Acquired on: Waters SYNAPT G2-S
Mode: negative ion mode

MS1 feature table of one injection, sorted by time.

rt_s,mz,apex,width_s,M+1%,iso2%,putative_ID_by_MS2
366,505.200,7.0e3,25,-,-,
366,454.178,3.3e3,32,-,-,
366,407.191,2.7e3,20,-,-,
366,403.159,2.2e3,33,-,-,
371,289.104,5.6e4,12,14,-,
371,201.113,3.5e4,12,-,-,
371,383.151,3.4e4,12,-,-,
371,431.190,1.9e4,15,21,-,
371,313.107,1.6e4,34,-,-,
371,177.128,1.5e4,33,-,-,
371,497.236,1.1e4,24,-,-,
371,223.095,9.5e3,15,-,-,
371,354.099,8.5e3,15,-,-,
371,537.231,5.6e3,20,-,-,
371,607.233,3.9e3,12,-,-,
371,387.200,3.6e3,25,-,-,
371,255.159,3.6e3,41,-,-,
371,475.216,3.1e3,25,39,-,
371,179.107,3.0e3,12,-,-,
371,453.172,3.0e3,45,-,-,
371,377.180,2.9e3,37,-,-,
375,395.132,1.2e4,12,-,-,
375,527.282,6.2e3,20,35,-,
375,411.162,5.8e3,20,-,-,
375,267.122,5.7e3,20,-,-,
375,246.074,4.9e3,29,28,-,
375,253.143,3.6e3,17,-,-,
375,231.032,3.4e3,20,-,-,
375,548.305,3.2e3,20,-,-,
375,273.170,3.2e3,29,-,-,
375,275.091,2.5e3,49,-,-,
375,245.079,2.1e3,24,-,-,
378,433.206,1.8e5,12,18,-,C20H33O10-
378,525.268,1.0e5,24,27,-,
378,213.113,5.4e4,16,-,-,C11H17O4-
378,455.187,3.0e4,16,19,-,
378,431.226,2.3e4,24,-,-,
378,583.309,2.1e4,16,32,-,
378,483.257,9.7e3,20,-,-,
378,425.178,3.2e3,29,-,-,
378,233.080,2.5e3,24,-,-,
383,257.079,3.5e5,25,-,-,
383,235.097,2.7e5,12,-,-,
383,539.247,1.6e5,17,26,-,
383,352.085,8.4e4,13,15,-,C16H18NO6S-
383,511.252,3.2e4,17,23,6,
383,327.143,2.0e4,17,18,-,
383,523.252,1.9e4,25,-,-,
383,509.237,1.1e4,17,24,-,
383,259.093,9.4e3,25,-,-,
383,319.138,3.0e3,29,-,-,
383,377.217,2.8e3,20,-,-,
383,495.187,2.6e3,37,-,-,
383,359.170,2.5e3,29,-,-,
383,295.165,2.5e3,29,-,-,
383,415.230,2.1e3,13,-,-,
387,481.242,3.2e5,13,22,-,
387,464.299,5.3e4,17,-,-,
387,341.123,1.9e4,17,17,-,
387,165.092,6.9e3,22,-,-,
387,477.232,4.8e3,17,-,-,
387,409.110,4.7e3,20,-,-,
387,507.216,3.8e3,17,-,-,
387,249.112,3.5e3,17,-,-,
387,269.138,2.7e3,34,-,-,
387,345.536,2.7e3,54,38,-,
387,257.175,2.4e3,22,-,-,
387,311.148,1.9e3,24,-,-,
392,385.167,2.5e4,24,22,75,
392,429.174,1.4e4,13,-,-,
392,113.024,1.2e4,25,-,-,
392,225.112,1.1e4,17,-,-,
392,167.107,9.1e3,22,-,-,
392,668.133,7.1e3,12,-,-,
392,523.215,5.2e3,22,-,-,
392,265.143,3.9e3,25,-,-,
392,477.212,3.7e3,12,-,-,
392,211.133,3.4e3,17,-,-,
392,247.096,3.3e3,25,-,-,
392,451.156,3.3e3,17,-,-,
392,463.252,2.8e3,29,-,-,
392,279.122,2.8e3,22,-,-,
392,327.217,2.1e3,22,-,-,
392,417.175,1.9e3,22,-,-,
395,271.060,2.1e5,12,-,-,
395,479.226,7.5e4,17,-,-,
395,343.138,5.5e4,20,17,-,
395,389.180,5.3e4,17,19,-,
395,329.159,3.9e4,20,14,3,
395,272.128,3.2e4,29,18,-,
395,411.200,2.2e4,17,23,-,
395,411.125,1.6e4,13,-,-,
395,411.162,7.7e3,13,-,-,
395,429.210,6.3e3,29,28,-,
395,505.263,5.8e3,17,-,-,
395,413.179,5.6e3,32,27,-,
395,547.212,5.5e3,25,-,-,
395,443.190,4.0e3,24,-,-,
395,627.336,3.1e3,20,-,-,
395,387.237,2.3e3,34,-,-,
395,459.203,2.3e3,17,-,-,
395,403.195,2.0e3,44,-,-,
400,543.206,7.6e5,16,23,5,C25H35O13-
400,337.076,1.4e4,29,-,-,
400,463.231,8.4e3,20,-,-,
400,367.211,8.3e3,16,-,-,
400,331.138,6.1e3,16,-,-,
400,567.278,5.5e3,20,-,-,
400,397.147,4.4e3,20,-,-,
404,289.105,5.5e4,20,-,-,
404,415.195,2.0e4,17,22,-,
404,427.195,1.6e4,20,21,-,
404,249.112,1.3e4,17,-,-,
404,527.248,1.2e4,17,-,-,
404,227.128,1.1e4,17,-,-,
404,437.177,4.4e3,17,-,-,
404,215.128,4.2e3,24,-,-,
404,271.094,3.3e3,25,-,-,
404,316.118,2.3e3,24,-,-,
407,435.221,3.9e4,16,-,-,
407,481.205,3.1e4,20,-,-,
407,271.154,1.0e4,16,-,-,
407,457.204,7.9e3,16,-,-,
407,235.133,5.8e3,12,-,-,
407,269.138,4.6e3,24,-,-,
407,293.137,3.4e3,24,-,-,
407,515.282,2.8e3,20,-,-,
407,557.184,2.7e3,16,-,-,
407,459.221,2.7e3,34,-,-,
407,349.200,2.0e3,37,-,-,
412,331.175,1.9e6,13,-,-,
412,613.356,9.4e4,13,-,-,
412,222.113,3.5e4,29,-,-,
412,407.278,1.7e4,13,-,-,
412,509.273,1.0e4,17,-,-,
412,313.164,4.1e3,17,-,-,
416,543.206,4.6e5,17,23,-,C25H35O13-
416,567.315,1.0e5,17,28,6,
416,463.232,2.4e4,17,27,-,
416,589.297,1.5e4,22,32,-,
416,495.222,1.3e4,17,-,-,
416,469.224,1.0e4,17,27,-,
416,405.212,9.6e3,29,-,-,
416,430.178,4.9e3,20,-,-,
416,451.156,3.7e3,25,-,-,
416,565.188,3.3e3,29,-,-,
416,213.149,2.8e3,29,-,-,
416,302.142,1.8e3,12,-,-,
420,379.139,4.4e4,13,-,-,
420,229.144,2.0e4,20,-,-,
420,298.144,1.2e4,13,-,-,
420,378.100,1.1e4,20,-,-,
420,251.127,6.7e3,17,-,-,
420,367.157,5.6e3,25,-,-,
420,511.289,5.6e3,22,-,-,
420,431.227,2.9e3,22,-,-,
420,280.621,2.0e3,37,34,-,
424,528.261,1.2e5,22,-,-,C26H42NO8S-
424,417.211,6.3e4,17,21,-,
424,627.372,2.3e4,13,36,-,
424,439.193,1.1e4,17,19,-,
424,461.237,6.3e3,32,-,-,
424,169.123,5.3e3,24,-,-,
424,510.241,3.3e3,13,-,-,
424,487.252,2.9e3,25,30,-,
424,238.077,2.2e3,32,35,-,
429,465.247,2.8e5,12,23,-,
429,405.262,6.7e4,15,-,-,
429,533.234,2.7e4,25,-,-,
429,413.216,8.5e3,15,21,-,
429,273.110,3.6e3,20,-,-,
429,419.226,3.6e3,33,-,-,
429,245.066,2.1e3,29,23,-,
429,455.227,1.9e3,37,-,-,
429,277.143,1.9e3,37,-,-,
432,381.153,1.8e6,12,17,3,C19H25O8-
432,193.035,4.1e5,12,5,-,
432,175.024,2.3e5,12,5,-,
432,113.024,1.6e5,12,5,-,
432,369.172,1.2e5,12,-,-,
432,205.123,1.0e5,12,13,-,
432,161.133,2.2e4,20,-,-,
432,131.035,1.4e4,12,-,-,
432,103.003,1.2e4,17,-,-,
432,371.170,6.2e3,29,-,-,
432,448.305,6.2e3,20,-,-,
432,157.013,5.9e3,12,-,-,
432,607.345,4.8e3,25,-,-,
432,101.024,4.4e3,20,-,-,
432,463.252,4.3e3,24,-,-,
432,419.078,3.1e3,15,-,-,
432,129.019,2.0e3,32,-,-,
436,449.140,1.0e5,15,20,4,
436,471.239,8.1e4,20,26,-,
436,511.252,1.1e4,15,-,-,
436,517.127,7.2e3,15,24,-,
436,443.226,6.3e3,15,-,-,
436,133.014,6.0e3,17,-,-,
436,521.070,4.7e3,15,30,-,
436,465.114,3.2e3,12,-,-,
